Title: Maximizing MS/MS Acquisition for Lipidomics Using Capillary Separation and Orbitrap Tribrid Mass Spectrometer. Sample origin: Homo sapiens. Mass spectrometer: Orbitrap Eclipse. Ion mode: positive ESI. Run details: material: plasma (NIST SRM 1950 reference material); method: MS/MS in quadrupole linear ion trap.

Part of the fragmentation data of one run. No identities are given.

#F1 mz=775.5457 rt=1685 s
146.9991[6];184.0950[52];185.0670[14];186.0540[7];314.3370[54];315.3390[100];592.6130[9];716.6010[5];732.5700[4]

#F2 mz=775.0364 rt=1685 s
184.0600[29];185.0260[7];315.3460[100]

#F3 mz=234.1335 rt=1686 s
54.9510[18];71.0331[15];83.0390[19];111.0230[57];129.0070[30];155.0090[84];172.9700[100];199.0740[23];216.9311[56];217.2410[42]

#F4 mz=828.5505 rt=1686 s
86.1050[11];146.9850[8];184.0880[100];184.9901[14];623.6140[7];645.5170[49];769.5150[13]

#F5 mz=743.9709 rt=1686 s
184.0150[100];184.9931[9];412.8030[9];427.7760[8];455.1940[13];496.9860[12];511.7891[13];538.8900[24];620.7560[17];621.2140[16]

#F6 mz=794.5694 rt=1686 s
86.1060[8];146.9830[5];184.0950[100];185.0611[14];590.6281[8];612.5961[7];736.5960[25]

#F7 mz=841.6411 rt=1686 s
86.0800[8];184.0470[100];185.0040[31];186.0361[22]

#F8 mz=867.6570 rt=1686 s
184.1160[100];185.1030[29];186.1200[19]

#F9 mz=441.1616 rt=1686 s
56.9110[6];95.0530[6];99.0171[100];158.9941[19];328.0561[10];329.0970[16];351.9930[31];352.3780[7];381.2950[9];385.2350[22]

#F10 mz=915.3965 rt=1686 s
86.1180[20];142.0281[78];184.0390[100];336.1580[10];436.5350[9];506.1901[11];527.1851[8];539.5940[8];581.0370[11];584.1470[8]

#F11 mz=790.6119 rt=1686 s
184.0840[13];314.3320[100];774.3790[20]

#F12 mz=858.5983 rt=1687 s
86.0490[10];146.9580[7];184.1360[100];185.0251[24];186.0610[6];653.5220[4];675.6110[40];799.6140[15]

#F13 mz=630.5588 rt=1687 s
66.9550[5];71.0100[5];81.1111[5];95.1090[8];184.0760[100];262.1730[25];264.1980[16];280.3130[5];341.3580[8];342.3760[12]

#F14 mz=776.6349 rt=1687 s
147.0201[10];184.0851[100];185.0401[23];186.0470[15];315.3410[36];316.3290[34];385.3330[11];571.5980[8];593.5930[14];733.5300[8]

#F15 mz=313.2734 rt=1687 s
55.0271[61];57.0201[32];71.0670[14];81.0790[38];85.0470[11];91.0001[100];92.0330[63];149.0031[38];149.9621[35];225.0921[70]

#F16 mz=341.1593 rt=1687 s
54.9530[13];57.0350[20];69.0490[8];71.0181[12];72.9481[77];80.9791[10];91.0361[76];99.1070[100];323.0890[8];325.0190[26]

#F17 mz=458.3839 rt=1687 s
71.0440[10];73.9690[13];127.0920[100];153.1060[15];181.1060[49];184.9520[9];199.1641[18];203.1841[45];308.3250[99];402.1871[18]

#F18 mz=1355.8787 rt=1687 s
204.2471[61];282.3481[38];318.2201[66];630.6680[30];648.5690[100];648.8900[57];666.4670[30];666.7941[52];885.7280[36];1128.5820[31]

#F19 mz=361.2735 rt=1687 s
56.9721[74];78.9751[64];81.0921[94];91.0610[64];93.0550[77];95.0680[85];105.0530[72];119.0861[76];129.1300[100];133.0481[68]

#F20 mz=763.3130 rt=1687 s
184.0450[100];185.0060[35];186.0390[25];286.1931[11]

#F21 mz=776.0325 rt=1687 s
81.0930[11];121.1201[10];184.0450[18];361.2810[21];387.2581[100];392.3670[31];418.3111[9];512.8781[11];544.8290[9];761.3490[25]

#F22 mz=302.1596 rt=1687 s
94.9800[5];99.0820[100];102.0520[9];105.0390[4];123.1260[4];141.0941[6];213.0450[12]

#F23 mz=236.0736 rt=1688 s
55.9981[21];56.9961[41];57.9740[13];77.0860[13];94.9920[48];104.0460[21];140.9550[58];179.0960[15];180.0131[28];219.0150[100]

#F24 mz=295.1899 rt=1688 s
57.0201[14];73.0421[23];91.1161[25];221.1950[5];225.0630[100];226.9821[17];249.2220[4]

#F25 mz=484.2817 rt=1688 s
67.0481[64];85.0060[63];86.1170[84];88.9150[64];101.1010[100];177.0191[67];269.2251[95];284.3441[82];287.3031[62];330.0700[58]

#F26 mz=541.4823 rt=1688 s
81.0861[11];85.0470[16];95.0710[16];109.0710[11];211.1321[12];285.1880[88];313.2201[95];341.3170[26];485.3090[10];523.5970[100]

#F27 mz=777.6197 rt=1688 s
184.0401[100];185.0630[26];186.0770[14];314.2721[11];316.3340[15];317.2800[11];385.2891[7];386.2820[10];594.5320[9];760.4270[30]

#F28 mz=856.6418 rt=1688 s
86.0181[6];184.1091[100];185.0791[23];186.0390[7];675.6061[11];799.5671[4]

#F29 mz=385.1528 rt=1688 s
91.0030[19];149.0030[25];166.9010[36];221.1030[25];223.1110[47];225.0921[55];226.1131[31];227.0420[100];241.1490[43];297.2160[19]

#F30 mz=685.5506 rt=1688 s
72.9710[7];149.0461[8];184.0600[27];225.1020[6];358.9670[5];359.9270[12];430.1411[6];561.5270[5];570.5760[100]

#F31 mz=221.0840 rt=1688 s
56.9851[5];72.9341[16];90.9991[20];93.0220[10];107.1150[4];109.1070[4];121.1100[5];149.0410[100];177.0720[6];209.1290[6]

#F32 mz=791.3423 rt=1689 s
86.0731[6];184.0190[100];262.3040[5];314.3750[53];315.3900[86];651.6410[6];733.5911[7];775.3671[32]

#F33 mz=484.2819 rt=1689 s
102.1380[48];202.0230[31];254.9760[56];269.0930[32];270.9290[21];337.1380[100];338.9791[17];373.2740[17];419.1901[66];429.2750[61]

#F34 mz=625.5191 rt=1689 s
81.0610[44];95.0820[45];220.9881[77];223.0470[55];225.0331[64];227.0050[58];239.0670[80];297.1601[52];339.3010[100];340.3430[86]

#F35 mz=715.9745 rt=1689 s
356.6730[30];384.8051[78];399.6700[27];426.7541[79];468.8800[69];483.8930[37];510.9210[100];514.8880[40];542.8961[30];578.9061[66]

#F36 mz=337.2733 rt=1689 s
57.0300[74];69.0290[72];81.0210[91];83.0471[53];95.1200[100];109.0820[61];221.0950[83];230.9890[48];249.2470[94];277.0870[45]

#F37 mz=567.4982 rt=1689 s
70.9780[9];81.0230[12];83.1120[10];95.0860[10];123.1360[9];285.2900[55];311.2050[13];313.2650[26];339.3120[38];549.4100[100]

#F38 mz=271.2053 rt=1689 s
57.0140[73];71.0470[48];88.0710[35];95.0370[44];97.0520[37];130.0661[36];142.0470[70];146.9751[59];159.0340[61];229.0640[100]

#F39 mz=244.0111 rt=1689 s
55.0171[70];73.0340[23];83.0561[100];114.0601[5];141.9891[5];160.0031[13];170.1710[5];188.0190[12];216.0051[12];226.0631[6]

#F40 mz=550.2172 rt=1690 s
239.1230[23];241.1561[23];356.8650[34];384.4280[66];384.9680[90];426.8290[84];441.2470[53];468.8401[48];497.2040[100];510.9830[26]

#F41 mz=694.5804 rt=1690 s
390.3871[8];392.4500[100];468.9260[5];510.9201[6];525.9310[6];551.4880[7];552.8910[11];570.6100[10];607.3181[5];634.9420[6]

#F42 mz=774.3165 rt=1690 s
146.9660[9];184.0990[100];185.0690[19];186.0500[15];314.3800[21];315.3210[71];316.3380[71];385.2560[12];593.6160[13];733.5311[8]

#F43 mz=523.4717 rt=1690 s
56.9141[9];71.0210[14];80.9980[8];83.1050[8];85.0851[8];95.1251[14];104.1190[74];109.0610[8];184.0401[100];506.3961[26]

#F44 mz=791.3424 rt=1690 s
86.0510[8];146.9520[4];184.1850[100];185.0390[11];315.3420[23];316.1690[8];734.5220[6];776.3350[10]

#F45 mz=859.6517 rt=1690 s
86.0540[9];184.0860[100];185.0531[32];186.0380[21];676.6260[15];800.6100[5];859.6480[12]

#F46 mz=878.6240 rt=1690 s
86.0941[14];146.9651[23];184.0661[25];185.1040[5];186.0151[5];333.2890[5];673.6380[12];695.5430[100];696.0300[7];819.6080[43]

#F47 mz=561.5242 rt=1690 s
67.0680[26];68.9930[46];81.0370[45];93.0430[24];95.0780[51];97.0910[55];109.1350[33];121.0940[34];135.1561[30];279.2560[100]

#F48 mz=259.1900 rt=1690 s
54.9760[55];57.0160[61];71.0760[50];101.0520[71];111.0560[83];123.0100[100];128.9731[52];203.0481[61];217.0741[86];241.1060[81]

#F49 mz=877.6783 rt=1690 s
86.0670[5];184.0510[100];185.0450[33];186.0750[17]

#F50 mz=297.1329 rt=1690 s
54.9100[32];56.9510[34];73.0881[24];81.0541[20];83.0880[16];91.0230[23];111.1040[16];225.0600[40];227.0400[100];229.0641[21]

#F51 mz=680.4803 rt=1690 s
142.1220[22];184.0351[24];264.2701[38];496.2110[21];497.3960[36];552.3490[55];553.3610[88];608.2410[22];609.3831[100];665.5330[39]

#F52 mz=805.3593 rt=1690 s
86.0520[11];147.0110[21];184.0570[37];496.3060[12];552.3140[11];600.5420[9];608.4290[11];621.5161[14];622.5010[100];746.4891[35]

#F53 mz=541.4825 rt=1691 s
68.9630[25];94.9431[25];111.1170[22];184.1180[39];285.2220[59];313.0790[29];314.2391[40];384.7170[44];483.3770[95];524.5361[100]

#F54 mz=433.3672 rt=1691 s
57.0290[58];68.9901[48];71.0611[82];83.0281[41];85.1011[46];97.0900[40];111.1050[43];119.0560[62];151.0670[57];167.0600[100]

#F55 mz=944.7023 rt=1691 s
184.0740[5];236.2771[100];254.2840[11];264.2490[11];584.6481[12];602.6780[19]

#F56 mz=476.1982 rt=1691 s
142.0531[100];149.0710[33];225.0681[33];239.1501[32];289.1750[39];297.1040[30];345.0960[39];372.0630[32];423.1840[83];461.4341[28]

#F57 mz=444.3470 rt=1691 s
56.9670[7];71.0331[12];121.0971[6];139.0760[15];185.1111[30];203.1171[100]

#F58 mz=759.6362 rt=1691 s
183.9151[100];185.9810[5]

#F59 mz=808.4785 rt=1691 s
86.1141[7];147.0410[8];184.1010[100];603.5270[6];625.6221[19];749.5701[9]

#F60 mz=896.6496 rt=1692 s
81.0170[5];109.0840[6];135.0790[5];146.9630[26];184.0380[15];305.9711[8];691.6780[18];713.6591[100];837.6400[95];896.6450[30]
